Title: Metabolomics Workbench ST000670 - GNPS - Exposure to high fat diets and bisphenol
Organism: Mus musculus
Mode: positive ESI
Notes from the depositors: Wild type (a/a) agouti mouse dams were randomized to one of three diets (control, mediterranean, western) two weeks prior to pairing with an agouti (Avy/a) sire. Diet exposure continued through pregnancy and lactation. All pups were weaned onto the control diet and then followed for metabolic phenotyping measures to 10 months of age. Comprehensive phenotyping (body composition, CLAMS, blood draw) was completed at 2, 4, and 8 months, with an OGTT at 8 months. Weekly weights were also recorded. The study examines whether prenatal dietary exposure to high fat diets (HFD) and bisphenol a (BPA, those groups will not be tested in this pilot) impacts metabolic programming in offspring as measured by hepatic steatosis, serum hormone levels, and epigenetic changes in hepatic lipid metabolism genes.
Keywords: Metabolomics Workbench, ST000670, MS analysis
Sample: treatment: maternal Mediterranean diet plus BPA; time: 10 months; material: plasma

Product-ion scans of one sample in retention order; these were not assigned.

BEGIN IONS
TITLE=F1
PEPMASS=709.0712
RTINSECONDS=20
177.0322 152
179.0287 44
283.0326 165
285.0292 103
336.0332 999
338.0301 832
389.0324 97
391.0295 117
442.0324 247
444.0295 376
495.0331 89
497.0283 219
656.0302 43
END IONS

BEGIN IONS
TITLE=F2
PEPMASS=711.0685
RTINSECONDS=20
177.0431 117
283.0500 125
285.0470 170
336.0538 520
338.0510 999
340.0477 351
391.0538 196
393.0506 100
442.0595 127
444.0571 511
446.0541 349
497.0602 287
499.0571 285
711.0690 159
END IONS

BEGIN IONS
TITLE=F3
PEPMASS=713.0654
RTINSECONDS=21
285.0463 163
336.0525 313
338.0500 999
340.0468 810
342.0444 151
391.0532 146
393.0500 165
444.0561 315
446.0530 533
448.0501 210
497.0585 124
499.0563 336
501.0526 185
713.0650 226
END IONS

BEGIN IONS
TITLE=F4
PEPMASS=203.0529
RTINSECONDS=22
104.9929 42
120.9663 999
162.1111 47
203.0522 181
END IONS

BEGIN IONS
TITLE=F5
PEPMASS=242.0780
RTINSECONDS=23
77.9721 100
112.8972 145
114.8914 121
120.9618 50
121.9666 50
150.9787 111
160.0324 201
160.0412 57
183.0050 439
188.8282 62
202.9658 226
242.0800 999
END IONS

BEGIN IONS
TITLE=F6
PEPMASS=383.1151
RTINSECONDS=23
120.9660 87
136.9403 999
202.9691 339
218.9433 633
284.9727 476
300.9467 843
END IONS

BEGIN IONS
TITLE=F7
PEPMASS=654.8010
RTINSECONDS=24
114.8933 146
136.9400 281
218.9416 178
234.9167 182
236.9148 138
292.8757 365
294.8730 999
300.9476 140
316.9207 299
318.9186 175
458.8772 321
474.8532 501
514.8694 136
556.8561 814
END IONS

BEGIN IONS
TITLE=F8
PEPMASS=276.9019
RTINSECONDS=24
96.9176 70
112.8890 999
136.9322 103
END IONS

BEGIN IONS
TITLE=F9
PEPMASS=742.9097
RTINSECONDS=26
136.9393 269
218.9420 359
292.8761 457
300.9451 692
316.9186 516
398.9194 270
464.9518 475
472.8515 229
480.9247 454
546.9567 215
562.9259 808
578.8986 368
652.8340 286
742.9078 999
END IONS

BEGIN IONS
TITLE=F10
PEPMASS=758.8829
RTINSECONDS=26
136.9400 164
218.9413 265
300.9447 567
316.9187 728
398.9188 337
464.9490 347
480.9245 726
496.8977 248
562.9265 477
578.9006 785
594.8726 230
660.9078 335
742.9081 373
758.8801 999
END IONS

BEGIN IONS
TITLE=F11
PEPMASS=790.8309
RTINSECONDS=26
218.9420 320
234.9160 388
300.9453 518
316.9196 971
414.8946 296
480.9239 552
496.8979 411
512.8717 342
562.9248 312
578.9026 579
594.8763 460
660.9028 331
758.8799 999
790.8359 382
END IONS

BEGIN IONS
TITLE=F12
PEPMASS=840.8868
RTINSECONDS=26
234.9161 339
300.9452 440
316.9194 786
414.8975 275
480.9247 507
496.8958 277
512.8754 363
562.9307 503
578.9040 514
594.8747 306
660.9041 520
742.9152 301
758.8781 549
840.8860 999
END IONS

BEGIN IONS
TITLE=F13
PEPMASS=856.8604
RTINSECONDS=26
234.9151 380
300.9460 434
316.9193 666
398.9220 296
480.9244 695
496.9025 451
512.8721 412
562.9288 723
578.9053 748
660.9106 472
742.9003 366
758.8839 502
840.8817 999
856.8560 780
END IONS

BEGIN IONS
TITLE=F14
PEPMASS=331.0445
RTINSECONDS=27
166.9509 101
199.0733 45
225.0541 97
243.0642 185
245.0421 58
261.0754 81
269.0443 69
287.0532 382
295.0123 622
295.1236 56
295.1582 45
296.2290 48
305.0654 309
331.0453 999
END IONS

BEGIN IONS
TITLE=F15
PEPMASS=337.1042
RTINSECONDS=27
138.9371 28
176.8757 34
178.8744 29
217.0821 36
225.0519 24
243.0656 97
287.0532 93
295.0150 137
305.0635 146
331.0448 371
331.1113 61
331.1504 183
331.2075 247
337.1040 999
END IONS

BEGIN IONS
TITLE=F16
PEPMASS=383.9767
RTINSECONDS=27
136.9400 86
250.8727 39
293.9800 47
302.0416 34
331.0396 57
331.1996 55
331.2098 113
337.1042 587
337.1809 47
337.2405 81
337.9669 51
346.0263 36
367.2696 97
383.9760 999
END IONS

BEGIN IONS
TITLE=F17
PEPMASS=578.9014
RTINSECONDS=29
136.9396 320
176.8740 140
218.9451 289
300.9449 678
316.9184 308
444.9130 254
447.2471 999
447.2823 436
480.9250 360
481.1018 139
481.1958 205
481.2457 119
543.1594 368
578.8951 268
END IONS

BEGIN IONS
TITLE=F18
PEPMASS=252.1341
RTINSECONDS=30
57.0720 32
101.0625 230
129.0691 121
150.0224 26
169.0979 111
235.1676 384
252.1335 999
END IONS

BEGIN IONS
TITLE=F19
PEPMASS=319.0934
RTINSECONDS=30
94.9283 25
136.9399 126
138.9386 177
160.9058 17
162.8956 11
165.0898 11
220.9377 46
235.1665 37
236.0807 14
236.9098 14
252.1346 88
252.2068 56
274.9106 51
319.0956 999
END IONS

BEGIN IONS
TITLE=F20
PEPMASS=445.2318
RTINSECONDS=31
59.0627 290
159.1175 40
199.1465 42
213.1637 56
245.1546 53
259.1667 43
273.1868 44
337.2545 81
355.2632 999
373.2731 305
426.1381 625
426.3219 139
445.2334 409
END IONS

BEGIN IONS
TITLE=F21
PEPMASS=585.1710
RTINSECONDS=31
355.2667 50
453.1667 999
469.1614 298
469.2302 69
585.1742 156
END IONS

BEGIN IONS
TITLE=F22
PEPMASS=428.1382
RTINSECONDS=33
145.1018 22
254.2155 23
266.1501 41
296.2580 17
326.2100 360
355.2599 60
356.2678 40
357.2679 213
368.0000 138
374.2774 51
375.2788 145
393.2915 26
411.2984 32
428.1379 999
END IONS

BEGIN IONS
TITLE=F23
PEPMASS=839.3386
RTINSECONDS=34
425.1364 238
453.1675 999
839.3394 109
END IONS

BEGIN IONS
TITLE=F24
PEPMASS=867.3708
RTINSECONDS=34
451.7226 47
453.1663 999
454.0583 112
454.0792 72
454.2435 74
454.3804 91
454.4099 100
454.5552 249
454.7217 206
454.8807 154
455.0566 98
867.3677 194
END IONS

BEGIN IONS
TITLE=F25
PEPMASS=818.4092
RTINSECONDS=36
119.0851 122
184.0722 44
281.1374 49
387.1781 221
404.2047 139
415.2102 999
432.2366 544
542.3214 259
560.3317 96
818.4092 188
END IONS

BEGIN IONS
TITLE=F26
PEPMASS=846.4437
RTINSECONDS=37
119.0857 117
135.0805 46
281.1382 108
415.2097 999
432.2364 401
846.4387 215
END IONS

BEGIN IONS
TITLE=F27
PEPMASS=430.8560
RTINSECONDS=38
119.0859 167
133.0630 480
135.0787 134
147.0700 76
281.1419 70
297.1321 161
297.2212 41
415.2091 999
415.2446 85
418.1902 61
418.2176 427
418.2722 49
END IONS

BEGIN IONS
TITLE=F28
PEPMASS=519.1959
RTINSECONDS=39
418.2189 287
435.2495 49
437.1914 999
519.1922 107
END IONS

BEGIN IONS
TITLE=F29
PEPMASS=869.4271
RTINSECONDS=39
453.1652 651
454.1692 858
455.1661 999
END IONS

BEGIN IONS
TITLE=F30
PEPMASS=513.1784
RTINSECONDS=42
453.1660 999
471.1686 109
513.1779 705
END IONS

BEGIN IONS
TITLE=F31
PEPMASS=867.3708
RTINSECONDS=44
453.1661 999
454.0577 51
454.2442 55
454.3819 40
454.5566 139
454.7224 55
867.3682 201
END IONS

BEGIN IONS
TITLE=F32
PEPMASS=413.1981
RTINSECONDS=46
119.0861 41
131.0857 47
133.0640 361
145.1017 58
157.1035 43
201.1388 46
241.1936 74
267.2071 59
279.1207 115
285.2235 108
303.2318 999
353.0190 70
396.2984 44
413.1967 243
END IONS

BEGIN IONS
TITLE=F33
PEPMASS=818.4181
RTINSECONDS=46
119.0858 78
135.0804 42
281.1376 51
331.1296 117
387.1922 999
404.2188 239
415.2104 700
432.2369 166
460.2681 135
818.4218 214
END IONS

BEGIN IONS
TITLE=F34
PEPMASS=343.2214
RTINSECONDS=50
123.1156 18
152.0758 17
153.0704 15
163.0753 124
164.1532 12
240.2298 51
242.1540 15
256.1656 19
287.0687 20
289.1193 16
308.2659 23
325.2105 143
326.3175 43
343.2240 999
END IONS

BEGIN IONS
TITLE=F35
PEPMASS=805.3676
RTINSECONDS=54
391.1681 134
437.1927 999
555.1677 40
614.1806 185
805.3654 263
END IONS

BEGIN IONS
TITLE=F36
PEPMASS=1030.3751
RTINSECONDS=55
437.1922 170
616.1758 999
805.3687 55
1030.3740 375
END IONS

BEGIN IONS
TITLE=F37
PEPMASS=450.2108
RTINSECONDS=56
119.0851 667
135.0799 131
263.1274 150
293.0324 51
313.2379 49
338.0280 49
349.0948 304
394.0872 112
397.2006 665
397.3080 49
405.1581 279
414.2299 281
433.1754 999
450.2127 779
END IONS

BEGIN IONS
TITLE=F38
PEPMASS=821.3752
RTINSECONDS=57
337.0235 90
393.0846 251
407.1254 78
407.1815 737
423.1542 117
437.1916 999
449.1468 560
453.1647 504
522.2343 68
821.3832 372
END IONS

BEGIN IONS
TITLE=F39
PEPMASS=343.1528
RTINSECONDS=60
105.0368 92
163.0742 803
168.1008 50
227.0440 64
283.1602 116
303.2579 53
308.2702 43
321.2389 999
322.2717 66
END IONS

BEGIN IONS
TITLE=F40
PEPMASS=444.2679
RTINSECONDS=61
119.0854 946
133.0660 112
135.0797 81
163.0763 130
175.0164 56
175.0588 123
251.1260 61
267.1605 62
287.0656 122
343.1296 622
343.2206 224
399.1990 999
399.2431 69
427.2097 799
END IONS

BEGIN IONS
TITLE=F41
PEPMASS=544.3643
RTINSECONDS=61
88.1129 274
119.0842 53
129.1012 33
184.0734 83
343.1314 98
399.1961 145
427.2127 122
444.2553 330
444.2919 30
457.2892 31
471.1249 80
484.1239 61
527.1782 103
544.3610 999
END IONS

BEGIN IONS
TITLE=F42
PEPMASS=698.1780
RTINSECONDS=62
521.1381 107
566.3212 79
594.1681 90
638.1562 48
656.1684 999
698.1776 500
END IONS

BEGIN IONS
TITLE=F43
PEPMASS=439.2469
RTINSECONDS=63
119.0855 105
313.2371 64
372.3100 999
439.2464 52
END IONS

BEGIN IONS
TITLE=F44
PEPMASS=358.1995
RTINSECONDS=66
149.0235 420
173.1316 324
215.0315 279
227.0476 255
256.2672 339
274.9766 228
283.1096 285
292.9866 460
313.1392 406
318.3020 917
339.1651 292
339.1821 195
341.0908 999
358.2005 909
END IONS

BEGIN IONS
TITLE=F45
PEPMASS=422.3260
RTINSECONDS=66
133.0631 57
135.0803 130
156.0902 44
199.1093 69
207.1008 213
263.1267 317
397.2009 999
397.3183 58
422.3264 650
END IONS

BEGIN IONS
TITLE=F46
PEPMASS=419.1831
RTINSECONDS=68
199.0719 56
208.1039 60
264.1324 48
299.1610 69
398.2114 138
398.3256 632
399.2086 163
399.2500 121
399.3299 999
419.1819 896
END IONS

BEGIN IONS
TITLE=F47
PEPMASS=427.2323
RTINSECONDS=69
59.0626 137
299.1586 94
344.9863 83
398.2121 114
398.3221 213
399.2470 149
399.3283 473
419.1809 999
419.2324 41
END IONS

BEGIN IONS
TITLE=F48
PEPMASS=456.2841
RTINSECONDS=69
59.0631 196
88.1143 68
156.1385 370
379.1948 51
383.2125 51
397.1921 65
398.3256 143
399.1932 118
399.3310 252
419.1825 483
419.3156 108
427.2370 160
427.2715 68
456.2887 999
END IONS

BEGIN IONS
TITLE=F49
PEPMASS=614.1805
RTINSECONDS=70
184.0742 88
516.3067 32
550.3353 74
555.1682 119
568.3386 581
610.3753 77
614.1791 999
END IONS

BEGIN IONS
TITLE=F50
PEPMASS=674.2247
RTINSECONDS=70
555.1644 85
568.3395 85
614.1804 999
614.2709 48
616.1766 378
674.2285 98
END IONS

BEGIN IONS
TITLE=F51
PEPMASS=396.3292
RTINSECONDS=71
89.0619 87
119.0877 65
133.0856 229
135.0798 79
198.9901 60
199.0150 95
239.1488 168
245.0762 79
301.1419 999
354.1719 64
379.2194 148
379.2647 115
379.3036 539
396.3316 618
END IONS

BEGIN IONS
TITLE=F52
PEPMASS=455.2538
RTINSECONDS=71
59.0620 999
239.1551 136
263.1252 71
301.1415 718
379.2906 331
379.3106 310
379.3307 86
396.2194 88
396.2567 263
396.2840 88
396.3247 219
396.3464 117
397.1971 263
455.2496 296
END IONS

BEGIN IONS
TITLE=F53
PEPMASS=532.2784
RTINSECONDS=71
104.1084 49
184.0728 112
467.3517 21
473.2051 191
494.3351 20
512.3348 478
532.2791 999
END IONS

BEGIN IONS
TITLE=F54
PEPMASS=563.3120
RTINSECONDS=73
240.1027 49
385.2727 731
457.2292 100
497.1938 53
508.2822 175
516.3054 172
526.2916 999
END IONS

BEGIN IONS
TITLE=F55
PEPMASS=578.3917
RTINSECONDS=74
184.0732 348
385.2723 58
502.3317 44
520.3386 999
526.2883 104
526.3345 47
566.3180 40
578.3881 113
END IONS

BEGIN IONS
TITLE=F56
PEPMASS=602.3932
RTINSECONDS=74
184.0732 209
520.3372 149
526.3266 57
544.3386 999
602.3914 91
END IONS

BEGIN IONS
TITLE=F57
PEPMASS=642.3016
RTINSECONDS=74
343.1958 42
526.2608 44
557.1619 259
582.2827 172
616.1745 999
642.3048 596
END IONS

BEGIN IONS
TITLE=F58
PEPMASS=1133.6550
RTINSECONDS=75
507.2469 50
566.3188 290
590.3179 76
1087.6635 103
1109.4902 77
1109.6493 999
1133.6493 719
END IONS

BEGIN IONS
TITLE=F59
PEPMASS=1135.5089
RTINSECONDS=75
566.3187 23
568.3359 20
590.3182 25
616.1735 34
1087.6617 21
1109.6451 60
1133.5042 44
1133.6439 237
1135.5027 999
END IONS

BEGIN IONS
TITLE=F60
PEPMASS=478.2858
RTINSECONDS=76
337.2730 999
424.3403 461
434.2610 44
END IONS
